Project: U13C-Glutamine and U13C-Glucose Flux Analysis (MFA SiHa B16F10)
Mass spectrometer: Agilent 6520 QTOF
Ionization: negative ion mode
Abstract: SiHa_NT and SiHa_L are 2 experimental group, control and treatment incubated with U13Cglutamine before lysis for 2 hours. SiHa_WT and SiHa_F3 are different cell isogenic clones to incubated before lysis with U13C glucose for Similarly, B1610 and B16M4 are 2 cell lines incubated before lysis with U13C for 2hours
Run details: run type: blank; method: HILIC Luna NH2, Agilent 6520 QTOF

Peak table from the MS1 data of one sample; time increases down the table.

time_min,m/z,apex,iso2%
11.62,432.256,8.8e2,-
11.64,202.054,1.0e3,-
11.66,171.138,1.1e3,-
11.66,447.272,9.6e2,-
11.67,261.128,9.4e2,-
11.67,416.266,8.1e2,-
11.69,473.287,8.5e2,-
11.69,291.103,7.9e2,-
11.71,306.062,8.2e2,-
11.72,339.035,9.4e2,-
11.74,347.094,1.1e3,-
11.74,406.155,1.0e3,-
11.77,196.995,8.5e2,-
11.77,250.072,8.0e2,-
11.81,61.989,1.2e3,-
11.81,326.025,7.5e2,-
11.82,253.020,1.4e3,-
11.82,263.004,8.2e2,-
11.84,304.062,1.6e3,-
11.84,288.066,9.3e2,-
11.86,433.287,9.1e2,-
11.87,329.093,8.5e2,-
11.89,235.181,1.3e3,-
11.91,334.142,1.0e3,-
11.91,310.897,1.0e3,-
11.91,691.975,8.7e2,-
11.92,274.053,1.6e3,-
11.92,331.102,1.2e3,-
11.94,211.074,1.1e3,-
11.96,404.230,7.8e2,-
11.99,339.034,8.1e2,-
12.01,327.020,1.1e3,-
12.01,143.106,8.0e2,-
12.02,192.069,1.4e3,-
12.04,176.929,1.2e3,-
12.04,94.981,1.1e3,-
12.04,361.191,8.2e2,-
12.04,196.993,8.0e2,-
12.06,345.093,1.5e3,-
12.06,285.047,1.0e3,-
